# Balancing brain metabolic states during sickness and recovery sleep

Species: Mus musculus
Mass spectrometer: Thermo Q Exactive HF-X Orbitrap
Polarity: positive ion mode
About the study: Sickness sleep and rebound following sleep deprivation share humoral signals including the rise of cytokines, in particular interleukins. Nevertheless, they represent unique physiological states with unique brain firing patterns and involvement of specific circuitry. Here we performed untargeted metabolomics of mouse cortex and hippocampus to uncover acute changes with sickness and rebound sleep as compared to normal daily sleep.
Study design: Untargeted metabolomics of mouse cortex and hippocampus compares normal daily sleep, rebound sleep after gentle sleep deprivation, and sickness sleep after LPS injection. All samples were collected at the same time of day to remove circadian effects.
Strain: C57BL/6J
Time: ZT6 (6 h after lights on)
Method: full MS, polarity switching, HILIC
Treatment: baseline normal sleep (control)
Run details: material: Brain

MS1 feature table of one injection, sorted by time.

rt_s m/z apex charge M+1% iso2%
602 256.928 1.8e6 - - -
602 152.128 1.6e6 - - -
602 358.876 7.3e5 - - -
602 278.909 6.0e5 - - -
602 400.900 3.1e5 - - -
602 540.833 2.9e5 - - -
602 578.775 2.6e5 - - -
602 634.780 2.5e5 - - -
602 380.910 2.0e5 - - -
602 460.867 1.9e5 - - -
602 273.954 1.6e5 - - -
602 600.800 1.5e5 - - -
602 680.766 1.3e5 - - -
602 177.961 1.2e5 - - -
603 336.894 2.9e6 1 4 -
603 416.860 2.7e6 - - -
603 98.984 1.3e6 - - -
603 316.904 1.1e6 - - -
603 438.842 6.9e5 - - -
603 494.847 6.4e5 - - -
603 654.770 5.9e5 - - -
603 556.793 5.3e5 - - -
603 274.948 5.2e5 - - -
603 476.827 4.1e5 - - -
603 418.852 3.9e5 - - -
603 396.860 3.9e5 - - -
603 196.961 3.9e5 - - -
603 353.920 3.6e5 - - -
603 413.897 2.8e5 - - -
603 414.882 2.8e5 - - -
603 433.887 2.6e5 - - -
603 140.011 2.5e5 - - -
603 116.011 1.9e5 - - -
603 120.966 1.8e5 - - -
603 514.837 1.7e5 - - -
605 132.102 2.2e6 - - -
605 218.993 2.0e5 - - -
605 794.703 1.5e5 - - -
607 212.089 4.3e5 - - -
607 572.834 1.6e5 - - -
607 418.842 1.5e5 - - -
607 440.867 1.2e5 - - -
608 217.988 1.3e5 - - -
610 176.962 2.9e6 - - -
610 193.988 5.4e5 - - -
610 554.814 1.2e5 - - -
610 130.065 1.2e5 - - -
611 124.087 2.6e6 - - -
611 86.060 9.9e5 - - -
611 212.089 4.5e5 - - -
611 316.895 2.7e5 - - -
612 212.118 3.5e5 - - -
612 333.930 3.2e5 - - -
614 380.858 1.8e5 - - -
615 338.886 5.2e5 - - -
615 142.948 4.1e5 - - -
615 440.877 1.3e5 - - -
616 202.958 1.3e5 - - -
617 133.105 1.3e5 - - -
618 128.107 2.9e6 - - -
619 152.128 1.6e6 1 8 -
619 198.943 5.9e5 - - -
619 212.120 4.0e5 1 12 -
620 236.957 1.2e5 - - -
623 276.921 1.4e5 - - -
627 198.953 2.7e6 - - -
627 212.070 4.1e5 - - -
628 132.102 2.0e6 - - -
630 345.975 1.2e5 - - -
632 212.118 2.2e5 - - -
635 394.881 1.4e5 - - -
637 88.112 1.1e6 - - -
637 360.868 1.7e5 - - -
637 410.041 1.5e5 - - -
640 334.914 1.5e5 - - -
641 124.087 2.5e6 - - -
641 212.090 5.3e5 - - -
641 496.839 1.4e5 - - -
641 236.909 1.3e5 - - -
642 220.935 4.4e5 - - -
642 258.920 1.6e5 - - -
643 236.938 7.0e5 - - -
643 205.002 6.7e5 - - -
643 276.930 5.3e5 - - -
643 253.964 4.8e5 - - -
643 416.873 3.9e5 - - -
644 254.948 1.0e6 - - -
644 394.891 1.0e6 - - -
644 574.826 4.6e5 - - -
644 271.975 3.9e5 - - -
644 214.927 3.7e5 - - -
644 163.075 3.5e5 - - -
644 474.857 3.1e5 - - -
644 219.994 2.9e5 - - -
644 396.899 2.8e5 - - -
644 572.862 1.8e5 - - -
644 491.883 1.4e5 - - -
645 128.107 3.0e6 - - -
645 552.844 2.8e6 - - -
645 374.917 1.7e6 - - -
645 550.881 1.1e6 - - -
645 728.808 9.6e5 - - -
645 411.917 5.6e5 - - -
645 393.907 1.6e5 - - -
647 178.975 2.9e6 - - -
647 124.087 2.7e6 - - -
647 107.085 2.7e5 - - -
648 391.284 4.6e5 - - -
648 148.097 3.9e5 - - -
649 464.143 4.6e5 - - -
649 144.065 2.7e5 - - -
649 104.107 1.9e5 - - -
650 193.975 3.0e6 - - -
650 176.963 2.1e6 - - -
650 352.951 1.4e6 - - -
650 352.913 8.7e5 - - -
650 79.021 7.4e5 - - -
650 193.988 6.2e5 - - -
650 176.288 5.5e5 - - -
650 581.810 4.4e5 - - -
650 140.950 4.3e5 - - -
650 259.975 3.1e5 - - -
651 550.868 2.8e6 1 28 -
651 374.904 2.5e6 - - -
651 239.967 1.5e6 - - -
651 545.925 1.4e6 - - -
651 315.941 1.1e6 - - -
651 409.852 9.4e5 - - -
651 721.889 9.0e5 - - -
651 408.854 5.0e5 - - -
651 78.316 4.5e5 - - -
651 78.994 3.7e5 - - -
651 271.960 3.7e5 - - -
651 351.015 3.6e5 - - -
651 251.046 3.5e5 - - -
651 123.040 3.4e5 - - -
652 552.856 2.0e6 - - -
652 194.982 1.8e6 - - -
652 257.977 1.6e6 - - -
652 194.995 1.2e6 - - -
652 392.915 9.4e5 - - -
652 726.832 8.8e5 - - -
652 132.223 7.9e5 - - -
652 97.005 7.1e5 - - -
652 572.815 6.7e5 - - -
652 132.224 6.3e5 - - -
652 450.879 5.9e5 - - -
652 90.091 5.1e5 - - -
652 213.094 4.2e5 - - -
652 410.946 4.0e5 - - -
652 274.915 3.8e5 - - -
652 78.317 3.7e5 - - -
652 220.182 3.4e5 - - -
652 160.965 3.2e5 - - -
653 95.997 2.3e6 - - -
653 86.060 1.2e6 - - -
653 585.816 8.6e5 - - -
653 273.917 4.3e5 - - -
653 304.248 4.3e5 - - -
653 77.986 3.2e5 - - -
654 176.977 3.4e6 - - -
654 176.964 2.4e6 - - -
654 376.893 2.3e6 - - -
654 415.931 1.6e6 - - -
654 140.011 1.5e6 - - -
654 176.957 1.5e6 - - -
654 176.986 1.4e6 - - -
654 728.821 9.2e5 - - -
654 393.919 8.8e5 - - -
654 314.944 8.0e5 - - -
654 218.024 4.1e5 - - -
654 354.871 3.5e5 - - -
655 352.992 1.3e6 - - -
655 83.060 8.8e5 - - -
655 176.289 7.2e5 - - -
655 177.658 6.8e5 - - -
655 881.830 6.7e5 1 79 -
655 449.881 3.4e5 - - -
655 904.784 3.4e5 - - -
655 193.214 3.4e5 - - -
657 352.877 1.1e6 - - -
657 177.977 4.6e5 - - -
657 177.005 4.6e5 - - -
658 594.825 3.5e5 - - -
658 135.080 2.9e5 - - -
659 194.005 7.7e5 - - -
659 146.980 6.1e5 - - -
659 212.089 5.8e5 - - -
659 177.007 5.3e5 - - -
659 212.120 4.9e5 - - -
659 176.937 3.8e5 - - -
659 108.044 3.6e5 - - -
659 171.149 3.2e5 - - -
660 91.054 1.0e6 - - -
660 212.100 5.8e5 - - -
660 212.070 5.3e5 - - -
660 200.991 4.5e5 - - -
660 207.124 3.6e5 - - -
660 172.097 3.4e5 - - -
660 165.113 2.8e5 - - -
661 194.003 2.5e6 - - -
661 101.071 3.1e5 - - -
661 136.105 3.0e5 - - -
661 134.045 2.6e5 - - -
661 126.074 1.7e5 - - -
662 176.992 1.7e6 - - -
662 176.289 5.6e5 - - -
662 191.164 3.3e5 - - -
662 177.014 3.0e5 - - -
662 176.997 2.2e5 - - -
662 125.060 1.6e5 - - -
663 176.929 6.3e5 - - -
663 74.060 5.8e5 - - -
663 139.112 3.8e5 - - -
663 219.195 2.7e5 - - -
663 193.957 2.5e5 - - -
663 157.988 2.4e5 - - -
663 176.946 2.3e5 - - -
664 194.007 5.6e5 - - -
664 137.025 1.7e5 - - -
664 80.973 1.5e5 - - -
666 212.101 5.6e5 - - -
666 168.123 2.3e5 - - -
667 313.175 2.5e5 - - -
667 176.929 2.5e5 - - -
667 400.244 1.9e5 - - -
668 135.101 3.2e6 - - -
668 247.166 4.6e5 - - -
668 193.988 3.5e5 - - -
668 239.106 2.1e5 - - -
668 78.994 1.8e5 - - -
669 610.184 4.4e5 - - -
669 197.153 2.5e5 - - -
669 284.295 2.1e5 - - -
669 214.102 1.5e5 - - -
669 147.113 1.4e5 - - -
670 408.855 1.8e5 - - -
670 446.872 1.4e5 - - -
671 122.081 2.7e6 1 4 -
671 193.993 1.3e6 - - -
671 176.985 9.6e5 - - -
671 196.080 2.7e5 - - -
672 136.062 2.1e5 - - -
673 131.118 2.5e5 - - -
673 228.196 2.2e5 - - -
673 169.086 1.8e5 - - -
673 172.133 1.6e5 - - -
674 132.102 2.4e6 - - -
674 259.966 5.1e5 - - -
674 339.345 1.7e5 - - -
674 120.065 1.5e5 - - -
676 74.096 7.5e5 - - -
676 153.131 1.7e5 - - -
676 371.315 1.4e5 - - -
677 212.089 4.7e5 - - -
677 176.289 3.1e5 - - -
677 180.087 1.2e5 - - -
678 176.952 2.8e6 - - -
678 105.074 2.7e5 - - -
679 195.977 6.1e5 - - -
679 129.110 3.0e5 - - -
679 212.103 2.2e5 - - -
679 159.076 2.2e5 - - -
679 489.398 1.4e5 - - -
680 95.997 6.1e5 - - -
680 169.122 4.1e5 - - -
680 125.090 2.2e5 - - -
680 232.191 2.1e5 - - -
680 95.060 1.8e5 - - -
680 356.287 1.3e5 - - -
680 140.950 1.2e5 - - -
680 198.097 1.2e5 - - -
681 194.018 6.4e5 - - -
681 178.950 2.2e5 - - -
681 204.123 1.6e5 - - -
682 176.988 8.3e5 - - -
682 212.089 4.7e5 - - -
682 104.107 4.1e5 - - -
682 168.069 2.2e5 - - -
682 179.106 1.8e5 - - -
682 157.988 1.3e5 - - -
683 176.991 2.4e6 - - -
683 176.967 2.3e6 - - -
683 352.925 8.4e5 - - -
683 205.159 2.9e5 - - -
683 136.112 1.5e5 - - -
683 109.076 1.3e5 - - -
683 530.878 1.3e5 - - -
684 193.993 9.9e5 - - -
684 212.089 5.2e5 - - -
684 897.852 1.5e5 - - -
686 176.289 2.3e5 - - -
686 882.830 2.3e5 - - -
686 144.110 1.6e5 - - -
686 209.154 1.6e5 - - -
686 130.966 1.3e5 - - -
687 176.978 8.6e5 - - -
687 210.061 7.5e5 - - -
687 95.997 5.1e5 - - -
687 137.025 1.9e5 - - -
687 193.982 1.7e5 - - -
687 371.101 1.6e5 - - -
687 236.222 1.4e5 - - -
688 135.102 3.3e6 - - -
688 213.095 3.3e5 - - -
688 354.914 3.1e5 - - -
688 257.149 1.5e5 - - -
688 83.085 1.5e5 - - -
688 239.149 1.4e5 - - -
689 152.128 1.9e6 - - -
691 183.138 2.3e5 - - -
691 618.773 2.2e5 - - -
691 308.091 1.9e5 - - -
692 614.772 4.7e5 - - -
692 616.772 1.8e5 - - -
692 195.004 1.5e5 - - -
692 163.039 1.4e5 - - -
693 225.131 2.2e5 - - -
693 172.133 1.9e5 - - -
693 158.957 1.3e5 - - -
693 251.185 1.2e5 - - -
695 98.984 2.6e6 - - -
695 212.120 4.2e5 - - -
695 118.065 1.9e5 - - -
696 414.862 4.5e5 - - -
696 316.914 4.4e5 - - -
696 176.958 4.2e5 - - -
696 544.457 3.3e5 - - -
696 153.131 1.4e5 - - -
696 125.107 1.4e5 - - -
697 333.940 7.0e5 - - -
697 668.841 1.8e5 - - -
697 392.287 1.4e5 - - -
698 176.967 1.8e6 - - -
698 176.952 1.5e6 - - -
698 193.993 7.4e5 - - -
698 212.090 5.1e5 - - -
698 492.877 2.8e5 - - -
698 572.815 2.7e5 - - -
698 509.904 1.6e5 - - -
698 85.051 1.3e5 - - -
699 256.937 1.8e5 - - -
699 102.055 1.4e5 - - -
699 180.087 1.3e5 - - -
700 212.072 2.6e5 - - -
700 176.936 1.8e5 - - -
701 122.081 3.0e6 - - -
701 194.020 5.9e5 - - -
701 888.812 1.7e5 - - -
702 98.984 2.5e6 - - -
702 176.967 1.8e6 - - -
702 95.997 4.7e5 - - -
704 171.113 3.0e6 1 10 -
704 132.102 2.6e6 - - -
704 419.315 2.1e5 - - -
704 137.096 1.6e5 - - -
704 228.232 1.3e5 - - -
705 122.081 2.9e6 - - -
705 176.952 1.6e6 - - -
705 352.948 6.1e5 - - -
705 334.924 4.9e5 - - -
705 212.069 4.3e5 - - -
705 352.880 4.3e5 - - -
705 663.453 1.5e5 - - -
705 356.861 1.5e5 - - -
705 159.157 1.3e5 - - -
706 276.196 6.9e5 - - -
706 119.085 4.2e5 - - -
706 177.014 2.1e5 - - -
706 176.289 1.8e5 - - -
707 275.943 8.2e5 - - -
707 193.993 6.4e5 - - -
707 258.917 4.7e5 - - -
707 456.849 2.5e5 - - -
707 351.951 2.3e5 - - -
707 187.133 1.8e5 - - -
707 262.144 1.7e5 - - -
707 532.858 1.4e5 - - -
707 129.055 1.3e5 - - -
708 224.100 1.7e5 - - -
708 194.013 1.3e5 - - -
708 352.910 1.2e5 - - -
709 176.990 1.4e6 - - -
709 321.912 6.1e5 1 13 -
709 194.019 5.5e5 - - -
709 434.880 4.0e5 - - -
710 352.956 1.5e5 - - -
711 397.920 2.7e5 - - -
711 632.814 1.8e5 - - -
711 610.844 1.7e5 - - -
711 212.105 1.5e5 - - -
711 100.039 1.3e5 - - -
712 171.113 2.9e6 - - -
712 362.939 1.5e5 - - -
714 176.952 1.4e6 - - -
714 91.054 1.2e6 - - -
714 212.090 5.4e5 - - -
714 210.079 2.3e5 - - -
715 122.081 3.1e6 - - -
715 132.102 2.6e6 - - -
